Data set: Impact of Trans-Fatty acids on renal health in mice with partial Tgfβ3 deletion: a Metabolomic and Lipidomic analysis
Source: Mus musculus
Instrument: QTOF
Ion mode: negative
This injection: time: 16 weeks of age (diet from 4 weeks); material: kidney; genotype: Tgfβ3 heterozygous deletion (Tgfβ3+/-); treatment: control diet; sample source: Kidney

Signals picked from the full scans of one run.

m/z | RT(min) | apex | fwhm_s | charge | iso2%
756.482 | 7.71 | 6.7e3 | 17 | 1 | -
882.549 | 7.78 | 7.9e3 | 127 | 1 | -
770.497 | 7.86 | 6.0e3 | 53 | - | -
579.391 | 7.93 | 7.9e3 | 13 | 1 | 10
858.545 | 7.93 | 7.8e3 | 78 | 1 | -
309.964 | 7.96 | 9.1e3 | 293 | - | -
373.954 | 8.15 | 7.2e3 | 145 | - | -
281.010 | 8.20 | 8.3e3 | 146 | - | -
830.553 | 8.26 | 7.3e3 | 61 | - | -
758.498 | 8.33 | 9.5e3 | 15 | 1 | 15
796.513 | 8.38 | 1.1e4 | 30 | 1 | -
884.563 | 8.50 | 6.7e3 | 138 | 1 | -
917.540 | 8.70 | 5.8e3 | 17 | 1 | -
812.513 | 8.80 | 1.1e4 | 17 | 1 | -
458.003 | 8.91 | 9.7e3 | 151 | - | -
816.539 | 8.93 | 1.0e4 | 46 | 1 | -
818.550 | 9.00 | 1.1e4 | 30 | - | -
532.021 | 9.00 | 5.8e3 | 183 | - | -
384.984 | 9.11 | 8.0e3 | 181 | - | -
338.984 | 9.16 | 6.7e3 | 151 | - | -
383.983 | 9.18 | 3.0e4 | 151 | - | -
754.503 | 9.30 | 7.1e3 | 47 | 1 | -
178.978 | 9.40 | 8.9e3 | 615 | - | -
192.993 | 9.40 | 8.9e3 | 594 | - | -
521.324 | 9.41 | 7.7e4 | 12 | 1 | 5
162.983 | 9.41 | 1.8e4 | 417 | - | -
519.328 | 9.41 | 1.5e4 | 14 | 1 | -
91.912 | 9.41 | 1.4e4 | 18 | - | -
265.148 | 9.41 | 1.4e4 | 17 | 1 | -
146.939 | 9.41 | 1.2e4 | 147 | - | -
145.931 | 9.41 | 8.4e3 | 42 | - | -
118.993 | 9.41 | 7.6e3 | 86 | - | -
130.966 | 9.41 | 7.5e3 | 502 | - | -
531.238 | 9.41 | 7.4e3 | 10 | 1 | 39
293.179 | 9.41 | 7.2e3 | 16 | 1 | -
92.920 | 9.41 | 6.1e3 | 15 | - | -
547.324 | 9.43 | 1.6e5 | 14 | 1 | 6
566.248 | 9.43 | 5.7e4 | 14 | 1 | 35
887.672 | 9.43 | 2.9e4 | 9 | 1 | 20
206.973 | 9.43 | 2.5e4 | 396 | - | -
576.276 | 9.43 | 2.0e4 | 11 | 1 | 8
101.941 | 9.43 | 1.6e4 | 25 | - | -
102.949 | 9.43 | 1.4e4 | 42 | 1 | -
533.343 | 9.43 | 1.3e4 | 14 | 1 | 9
309.174 | 9.43 | 7.5e3 | 12 | 1 | -
495.324 | 9.43 | 6.9e3 | 12 | 1 | -
134.988 | 9.45 | 9.5e3 | 604 | - | -
92.995 | 9.45 | 5.9e3 | 527 | - | -
136.984 | 9.46 | 1.3e4 | 538 | - | -
174.956 | 9.46 | 1.3e4 | 443 | - | -
190.929 | 9.46 | 7.7e3 | 213 | - | -
556.218 | 9.48 | 2.1e4 | 22 | 1 | 66
994.936 | 9.50 | 9.4e3 | 166 | 1 | -
798.529 | 9.80 | 1.5e4 | 22 | - | -
742.502 | 9.86 | 6.3e3 | 30 | 1 | -
776.500 | 9.90 | 1.0e5 | 15 | 1 | 17
830.554 | 10.03 | 8.1e3 | 33 | 1 | 21
904.601 | 10.15 | 4.1e4 | 14 | 1 | 16
549.338 | 10.15 | 7.0e3 | 12 | 1 | -
794.511 | 10.63 | 8.2e3 | 15 | 1 | -
842.545 | 10.68 | 6.2e3 | 107 | - | -
868.569 | 10.73 | 8.8e3 | 60 | 1 | -
742.503 | 10.76 | 9.8e3 | 17 | 1 | 17
922.611 | 10.86 | 2.0e4 | 12 | 1 | 18
798.529 | 10.86 | 1.6e4 | 31 | 1 | 16
876.603 | 10.86 | 8.0e3 | 12 | 1 | 22
742.544 | 10.88 | 5.9e3 | 13 | 1 | -
740.488 | 10.90 | 9.6e3 | 19 | 1 | -
866.546 | 11.10 | 8.0e3 | 35 | 1 | -
780.519 | 11.11 | 3.5e4 | 18 | 1 | -
1068.669 | 11.11 | 2.9e4 | 12 | 1 | 20
865.506 | 11.11 | 9.0e3 | 21 | - | -
1022.663 | 11.13 | 6.8e3 | 12 | 1 | 19
778.516 | 11.16 | 1.5e5 | 14 | 1 | -
817.502 | 11.25 | 1.4e4 | 31 | 1 | -
685.529 | 11.25 | 6.1e3 | 26 | 1 | 11
745.552 | 11.28 | 2.0e5 | 24 | 1 | 10
782.533 | 11.30 | 1.7e4 | 42 | 1 | 15
813.537 | 11.30 | 1.3e4 | 27 | 1 | 13
769.503 | 11.36 | 1.2e4 | 20 | 1 | 15
906.617 | 11.38 | 6.5e4 | 12 | 1 | 14
793.502 | 11.38 | 6.9e3 | 20 | - | -
901.543 | 11.55 | 6.0e3 | 20 | 1 | -
733.550 | 11.66 | 1.8e4 | 21 | 1 | 12
338.984 | 11.70 | 7.2e3 | 229 | - | -
763.560 | 11.75 | 5.9e3 | 23 | 1 | -
770.530 | 11.80 | 8.0e3 | 18 | - | -
458.002 | 11.85 | 9.7e3 | 227 | - | -
373.954 | 11.90 | 9.6e3 | 122 | - | -
125.873 | 11.90 | 6.4e3 | 156 | - | -
355.029 | 11.93 | 9.4e3 | 151 | - | -
281.010 | 11.93 | 7.4e3 | 152 | - | -
383.983 | 11.95 | 3.1e4 | 229 | 1 | -
116.929 | 12.00 | 6.7e3 | 938 | - | -
744.563 | 12.11 | 1.7e4 | 12 | - | -
532.021 | 12.11 | 6.4e3 | 230 | - | -
580.496 | 12.20 | 6.9e4 | 15 | 1 | 8
852.575 | 12.23 | 1.0e4 | 26 | 1 | -
774.529 | 12.23 | 7.1e3 | 17 | 1 | 14
679.412 | 12.33 | 1.6e4 | 18 | 1 | -
892.488 | 12.35 | 1.8e4 | 25 | - | -
878.514 | 12.36 | 9.9e3 | 25 | - | -
737.536 | 12.36 | 8.3e3 | 20 | 1 | 44
877.523 | 12.36 | 6.5e3 | 24 | - | -
815.554 | 12.38 | 7.2e4 | 24 | 1 | 11
687.545 | 12.38 | 3.5e4 | 22 | 1 | 11
893.493 | 12.38 | 1.7e4 | 24 | - | -
782.533 | 12.38 | 1.1e4 | 22 | 1 | -
799.532 | 12.38 | 7.5e3 | 25 | - | -
747.569 | 12.40 | 1.4e6 | 22 | 1 | 10
819.516 | 12.40 | 1.1e4 | 36 | 1 | -
894.497 | 12.45 | 6.3e3 | 26 | - | -
760.492 | 12.53 | 1.6e4 | 22 | 1 | -
771.518 | 12.55 | 1.2e4 | 35 | 1 | 16
780.518 | 12.56 | 1.4e4 | 17 | 1 | -
712.492 | 12.63 | 1.2e4 | 18 | 1 | -
881.520 | 12.66 | 1.1e5 | 14 | 1 | 18
736.492 | 12.68 | 3.8e4 | 20 | 1 | 13
833.519 | 12.73 | 5.0e4 | 16 | 1 | 13
769.502 | 12.80 | 8.6e3 | 25 | - | -
857.520 | 12.81 | 1.7e5 | 16 | 1 | 12
925.505 | 12.81 | 7.1e3 | 18 | 1 | 21
750.531 | 12.85 | 2.3e4 | 33 | 1 | -
848.544 | 12.93 | 9.0e3 | 40 | - | -
824.544 | 13.06 | 1.8e4 | 26 | 1 | -
309.963 | 13.06 | 9.7e3 | 240 | - | -
786.508 | 13.15 | 2.7e4 | 17 | 1 | -
800.544 | 13.20 | 2.4e4 | 39 | 1 | -
750.583 | 13.21 | 1.9e4 | 18 | 1 | -
688.492 | 13.21 | 7.9e3 | 19 | - | -
809.529 | 13.26 | 4.8e4 | 17 | 1 | 12
738.508 | 13.28 | 1.6e4 | 18 | 1 | 15
773.581 | 13.28 | 7.0e3 | 21 | 1 | 17
808.550 | 13.30 | 3.9e4 | 25 | - | -
874.560 | 13.31 | 2.3e4 | 24 | 1 | 22
764.517 | 13.31 | 6.2e3 | 15 | 1 | -
745.503 | 13.35 | 2.8e4 | 20 | 1 | -
902.113 | 13.35 | 5.7e3 | 93 | 1 | 64
883.534 | 13.36 | 2.9e4 | 20 | 1 | 19
582.512 | 13.43 | 2.5e5 | 12 | 1 | 6
859.534 | 13.43 | 3.2e4 | 17 | 1 | -
671.399 | 13.43 | 1.8e4 | 13 | 1 | 36
650.498 | 13.43 | 1.3e4 | 14 | 1 | -
572.482 | 13.43 | 1.2e4 | 12 | 1 | 37
664.448 | 13.43 | 9.4e3 | 17 | 1 | 68
652.476 | 13.43 | 6.7e3 | 13 | 1 | 13
681.428 | 13.45 | 4.6e4 | 15 | 1 | 9
599.501 | 13.45 | 1.2e4 | 13 | 1 | 9
536.505 | 13.45 | 1.2e4 | 12 | 1 | 8
761.580 | 13.48 | 7.5e3 | 15 | 1 | -
776.546 | 13.51 | 1.2e5 | 20 | 1 | 10
806.498 | 13.53 | 3.5e4 | 13 | 1 | -
844.532 | 13.53 | 7.1e3 | 19 | 1 | 19
765.543 | 13.58 | 9.6e3 | 12 | - | -
758.497 | 13.60 | 6.3e3 | 18 | 1 | -
918.548 | 13.63 | 4.1e4 | 13 | 1 | 15
834.565 | 13.63 | 1.8e4 | 17 | 1 | 19
986.534 | 13.63 | 7.2e3 | 13 | 1 | 20
1027.508 | 13.63 | 6.4e3 | 14 | 1 | 23
996.489 | 13.63 | 6.3e3 | 14 | 1 | 52
850.564 | 13.65 | 9.6e5 | 16 | 1 | 14
762.510 | 13.68 | 3.1e5 | 13 | 1 | 10
782.498 | 13.68 | 5.8e4 | 30 | 1 | 12
830.495 | 13.68 | 1.3e4 | 13 | 1 | 15
870.548 | 13.75 | 1.9e4 | 35 | 1 | 22
867.540 | 13.75 | 8.9e3 | 19 | 1 | -
802.563 | 13.78 | 5.5e5 | 32 | 1 | 10
714.509 | 13.78 | 6.9e4 | 16 | 1 | 10
738.511 | 13.86 | 6.1e5 | 18 | 1 | 10
883.430 | 13.86 | 6.9e3 | 21 | - | -
874.483 | 13.86 | 6.5e3 | 22 | 1 | -
884.436 | 13.88 | 9.8e3 | 19 | 1 | 26
835.541 | 13.90 | 1.3e4 | 25 | 1 | 16
826.563 | 13.93 | 5.7e5 | 29 | 1 | -
1044.932 | 13.93 | 7.4e3 | 291 | - | -
721.502 | 13.95 | 3.1e4 | 24 | 1 | 11
844.542 | 13.95 | 1.2e4 | 20 | 1 | -
843.539 | 14.00 | 2.4e4 | 19 | - | -
894.548 | 14.03 | 2.1e4 | 31 | 1 | -
822.565 | 14.06 | 1.5e4 | 20 | 1 | 18
584.526 | 14.06 | 5.8e3 | 13 | 1 | -
770.513 | 14.10 | 4.5e4 | 14 | 1 | 17
149.007 | 14.16 | 7.9e3 | 975 | - | -
860.579 | 14.18 | 1.1e4 | 14 | 1 | 19
775.597 | 14.21 | 4.3e4 | 11 | 1 | 11
876.575 | 14.23 | 2.6e4 | 15 | 1 | 19
746.512 | 14.23 | 1.3e4 | 14 | - | -
788.525 | 14.25 | 1.9e5 | 12 | 1 | 12
856.510 | 14.25 | 9.5e3 | 12 | 1 | -
690.508 | 14.30 | 9.3e3 | 14 | 1 | 9
762.564 | 14.30 | 7.9e3 | 33 | - | -
778.564 | 14.33 | 9.7e5 | 27 | 1 | 10
846.548 | 14.33 | 3.7e4 | 28 | 1 | 12
718.539 | 14.33 | 1.4e4 | 28 | 1 | 13
924.492 | 14.33 | 6.6e3 | 29 | 1 | -
955.514 | 14.33 | 5.8e3 | 33 | - | -
740.524 | 14.36 | 9.6e4 | 16 | 1 | 11
914.534 | 14.38 | 5.8e3 | 31 | 1 | 23
808.512 | 14.41 | 1.0e4 | 32 | - | -
764.526 | 14.43 | 4.6e5 | 15 | 1 | 10
